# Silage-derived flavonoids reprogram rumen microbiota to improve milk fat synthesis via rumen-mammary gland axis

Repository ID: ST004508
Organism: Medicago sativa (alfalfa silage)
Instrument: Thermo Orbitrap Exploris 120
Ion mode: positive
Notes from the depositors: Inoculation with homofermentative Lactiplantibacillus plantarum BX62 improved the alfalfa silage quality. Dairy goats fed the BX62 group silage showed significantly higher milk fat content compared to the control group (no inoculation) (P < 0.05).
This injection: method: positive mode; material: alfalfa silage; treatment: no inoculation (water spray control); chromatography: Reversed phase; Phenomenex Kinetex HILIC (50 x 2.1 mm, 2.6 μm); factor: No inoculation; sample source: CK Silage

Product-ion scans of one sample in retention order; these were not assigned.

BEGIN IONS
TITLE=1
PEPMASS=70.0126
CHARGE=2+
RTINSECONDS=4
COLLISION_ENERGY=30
40.494 41
42.034 406
49.499 278
56.965 922
58.505 859
61.007 80
65.512 37
67.510 999
70.013 615
74.518 46
76.515 133
77.021 27
78.520 33
79.018 862
79.520 27
86.026 50
87.525 30
88.023 86
90.028 29
99.033 31
END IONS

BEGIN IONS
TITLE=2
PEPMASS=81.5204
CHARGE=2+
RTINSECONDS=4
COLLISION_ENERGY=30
40.494 33
41.039 123
42.034 246
49.499 191
53.039 97
56.965 530
58.505 522
61.007 145
63.007 41
65.993 48
67.510 468
70.013 815
70.514 30
76.515 56
77.020 24
79.018 999
79.054 61
79.520 40
86.026 39
88.023 106
90.028 25
99.034 29
END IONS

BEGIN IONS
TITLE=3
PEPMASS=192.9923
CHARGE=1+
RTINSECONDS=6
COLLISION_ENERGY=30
61.011 278
102.997 139
121.008 999
132.958 84
134.958 22
139.018 467
148.972 464
150.969 25
161.039 21
166.982 25
174.982 36
177.938 53
192.993 599
END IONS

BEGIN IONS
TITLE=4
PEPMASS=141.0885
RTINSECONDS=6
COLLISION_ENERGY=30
43.018 82
56.965 49
81.034 37
95.085 29
98.975 999
99.003 25
99.979 78
101.008 57
109.028 27
113.060 29
113.964 24
116.972 55
116.986 379
117.989 28
118.967 76
119.019 61
124.024 77
134.996 79
141.089 363
END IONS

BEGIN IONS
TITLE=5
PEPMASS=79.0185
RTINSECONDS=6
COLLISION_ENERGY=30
56.965 9
58.505 12
61.011 44
62.019 7
63.998 61
70.013 18
79.021 999
END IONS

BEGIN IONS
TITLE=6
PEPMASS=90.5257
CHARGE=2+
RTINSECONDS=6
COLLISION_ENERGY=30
42.034 235
49.499 35
56.965 133
58.505 76
61.007 64
67.510 104
70.013 362
72.081 63
72.937 502
77.999 515
78.500 48
78.999 214
79.018 547
86.026 37
87.004 632
87.505 72
88.004 999
88.504 43
89.002 84
95.012 40
97.009 137
97.992 42
99.512 62
108.958 36
113.964 194
115.964 122
131.974 61
133.975 94
END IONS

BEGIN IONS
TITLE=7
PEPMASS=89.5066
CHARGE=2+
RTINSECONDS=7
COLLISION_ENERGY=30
42.034 126
56.965 22
70.013 62
70.942 23
70.958 65
72.081 60
76.998 80
77.500 37
77.999 717
78.500 27
79.018 84
85.007 42
86.003 114
86.506 40
87.004 999
87.505 50
87.525 24
88.004 144
89.507 44
94.012 46
96.009 37
97.009 24
97.511 29
98.014 53
98.512 28
107.019 24
113.964 212
131.974 94
END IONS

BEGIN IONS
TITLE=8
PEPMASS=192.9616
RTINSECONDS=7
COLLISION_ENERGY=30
61.011 253
102.997 130
121.008 999
132.958 81
139.018 419
148.972 435
149.961 22
150.969 27
166.983 20
174.982 36
177.938 40
192.962 297
END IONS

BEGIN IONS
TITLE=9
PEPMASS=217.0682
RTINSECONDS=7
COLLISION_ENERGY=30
56.965 65
83.086 25
98.975 999
100.991 30
111.984 29
116.986 301
121.008 63
132.958 130
134.996 47
139.018 22
143.001 89
144.024 50
150.969 30
155.974 91
156.975 42
157.053 27
157.974 31
161.011 32
162.034 27
163.018 22
172.990 21
173.985 30
174.968 124
174.986 59
175.063 51
175.985 26
199.064 41
END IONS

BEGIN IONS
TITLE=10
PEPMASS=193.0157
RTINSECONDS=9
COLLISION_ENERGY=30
61.011 276
102.997 133
121.008 999
132.958 78
135.023 20
139.018 442
148.972 442
150.969 29
174.982 36
177.938 40
END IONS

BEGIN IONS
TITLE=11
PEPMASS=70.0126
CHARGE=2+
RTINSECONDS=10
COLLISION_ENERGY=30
40.494 52
42.034 418
49.499 274
56.965 897
58.505 840
61.007 93
65.513 24
67.510 999
70.013 644
74.518 65
76.515 125
77.020 29
78.520 32
79.018 918
86.026 44
87.525 39
88.023 97
90.028 25
99.033 27
END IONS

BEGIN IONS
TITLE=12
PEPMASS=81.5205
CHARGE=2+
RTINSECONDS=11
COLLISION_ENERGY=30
40.494 36
41.039 102
42.034 216
49.499 159
53.039 109
56.965 483
58.505 489
61.007 109
63.007 32
65.994 54
67.510 491
70.013 723
70.514 26
74.518 23
76.515 70
77.020 23
79.018 999
79.054 54
79.520 36
86.026 52
87.525 22
88.023 107
90.028 24
99.034 33
END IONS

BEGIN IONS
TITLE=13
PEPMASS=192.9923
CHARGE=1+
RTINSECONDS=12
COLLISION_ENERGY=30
61.011 275
102.997 31
121.008 999
132.958 78
135.023 29
139.018 636
148.972 396
150.969 38
161.039 23
166.983 25
174.982 26
177.938 39
192.993 636
END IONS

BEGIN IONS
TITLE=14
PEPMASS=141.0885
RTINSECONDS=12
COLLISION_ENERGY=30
43.018 81
56.965 59
81.034 39
95.049 35
95.086 24
98.975 999
99.979 68
101.008 57
109.028 40
113.059 33
113.963 26
116.986 370
117.989 25
118.967 55
119.019 70
123.003 23
123.044 23
124.024 82
134.996 77
138.055 22
141.089 408
END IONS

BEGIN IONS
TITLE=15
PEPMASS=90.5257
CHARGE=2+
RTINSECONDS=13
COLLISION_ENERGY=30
42.034 281
49.499 82
56.965 202
58.505 131
61.007 112
67.510 166
70.013 593
72.081 104
72.937 763
77.999 725
78.500 63
78.999 226
79.018 851
87.004 809
87.505 84
87.525 57
88.004 999
88.023 126
88.504 47
89.002 96
97.009 130
97.991 56
99.512 54
108.958 52
113.964 284
115.964 139
131.974 75
133.975 84
END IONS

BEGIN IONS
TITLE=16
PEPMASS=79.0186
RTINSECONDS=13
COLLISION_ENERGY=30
56.965 8
58.505 11
61.011 40
62.018 8
63.998 61
70.013 20
79.021 999
END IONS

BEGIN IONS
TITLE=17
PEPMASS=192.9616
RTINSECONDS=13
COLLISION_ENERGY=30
61.011 275
102.997 145
121.008 999
132.958 84
135.023 23
139.018 411
148.972 387
149.961 25
150.969 21
161.039 20
174.982 33
177.938 43
192.962 257
END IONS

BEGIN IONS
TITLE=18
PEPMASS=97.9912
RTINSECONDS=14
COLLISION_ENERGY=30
56.965 999
69.033 44
77.999 20
87.004 20
97.991 21
END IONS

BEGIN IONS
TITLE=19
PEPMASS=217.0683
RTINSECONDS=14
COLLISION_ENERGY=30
56.965 66
98.975 999
100.991 37
111.984 22
115.006 25
116.986 276
121.007 55
132.958 135
134.996 59
139.018 23
143.001 101
144.023 63
150.969 34
155.974 101
156.975 41
157.053 30
161.012 24
162.034 28
163.018 31
173.985 29
174.969 118
174.986 74
175.064 40
175.986 23
198.112 26
198.986 24
199.064 52
END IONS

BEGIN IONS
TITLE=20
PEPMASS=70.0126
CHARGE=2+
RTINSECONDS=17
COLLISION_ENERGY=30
40.494 40
42.034 390
49.499 264
56.965 945
58.505 914
61.007 90
65.512 33
67.510 999
70.013 631
74.518 46
76.515 121
77.021 23
78.520 27
79.018 857
79.520 25
86.026 40
87.526 33
88.023 91
90.028 24
99.034 23
END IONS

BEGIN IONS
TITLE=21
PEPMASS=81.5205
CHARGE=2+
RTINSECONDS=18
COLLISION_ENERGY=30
40.494 36
40.987 124
41.039 87
42.034 218
49.499 171
53.039 96
56.965 461
58.505 502
58.998 32
61.007 126
62.024 112
63.007 28
65.994 48
67.510 473
70.013 748
71.029 271
73.532 32
76.515 50
77.020 26
79.018 999
79.054 41
79.520 31
86.026 47
88.023 100
90.028 38
99.034 28
100.024 203
118.035 29
END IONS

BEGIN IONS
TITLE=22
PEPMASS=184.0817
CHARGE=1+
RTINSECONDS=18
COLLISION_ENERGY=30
82.998 53
101.008 813
102.009 51
119.019 999
120.020 63
124.024 365
125.026 29
137.029 62
142.035 676
143.019 78
143.036 48
143.055 68
160.046 36
161.030 343
161.066 280
162.031 30
162.068 22
179.040 82
179.076 24
END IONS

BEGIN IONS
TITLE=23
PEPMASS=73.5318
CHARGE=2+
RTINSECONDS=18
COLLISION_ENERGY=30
42.034 45
50.516 54
53.019 65
59.521 35
62.024 831
62.524 77
67.022 21
71.029 999
71.530 102
73.532 29
78.037 22
82.014 80
82.537 35
END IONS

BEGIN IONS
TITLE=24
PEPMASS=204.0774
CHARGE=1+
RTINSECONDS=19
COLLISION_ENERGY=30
82.998 67
101.008 991
102.009 270
103.006 125
119.019 999
120.020 301
121.016 110
137.030 46
143.019 114
143.055 140
144.021 53
144.057 52
161.030 373
161.066 415
162.031 165
162.068 182
163.027 53
163.063 46
179.040 66
179.076 31
180.041 28
END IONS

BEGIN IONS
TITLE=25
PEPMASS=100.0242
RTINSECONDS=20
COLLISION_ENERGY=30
40.987 117
56.965 75
58.998 55
82.014 999
82.998 78
83.014 28
100.024 849
END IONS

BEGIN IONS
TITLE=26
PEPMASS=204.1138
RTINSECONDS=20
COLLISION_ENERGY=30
82.998 61
101.008 999
102.009 324
103.006 182
119.019 995
120.020 328
121.016 191
137.029 46
143.019 133
143.055 138
144.021 55
144.057 72
145.017 25
161.030 403
161.066 429
162.031 196
162.068 210
163.027 105
163.063 73
179.040 79
179.077 24
180.042 41
END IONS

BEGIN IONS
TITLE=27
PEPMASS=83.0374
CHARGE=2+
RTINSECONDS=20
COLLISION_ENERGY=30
40.987 99
41.988 34
42.034 21
50.516 24
53.018 20
62.024 552
62.524 72
63.023 57
71.029 999
71.530 173
72.028 113
73.532 152
74.033 29
78.037 22
80.034 48
83.038 55
100.024 130
101.025 37
END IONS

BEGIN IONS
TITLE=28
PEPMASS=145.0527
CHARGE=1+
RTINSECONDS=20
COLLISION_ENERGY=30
84.995 33
101.008 72
102.009 209
103.006 552
119.019 123
120.020 419
121.016 999
126.021 72
135.032 29
138.031 39
139.027 91
END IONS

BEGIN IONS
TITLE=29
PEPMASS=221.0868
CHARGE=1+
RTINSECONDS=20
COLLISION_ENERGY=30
98.072 21
98.975 95
101.008 123
102.968 46
119.002 30
119.019 65
143.019 50
161.012 781
161.029 177
161.065 72
162.014 80
173.090 26
178.992 27
179.022 999
179.983 39
180.024 86
188.018 28
197.031 51
197.946 32
198.944 29
203.004 110
END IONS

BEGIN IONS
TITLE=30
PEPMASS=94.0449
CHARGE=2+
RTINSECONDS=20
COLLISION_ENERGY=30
50.516 28
53.019 58
62.024 759
62.524 84
63.023 31
71.029 999
71.530 125
72.028 44
73.532 307
74.032 40
78.037 26
80.034 26
81.516 25
82.014 61
82.537 405
83.038 66
90.521 30
91.045 21
END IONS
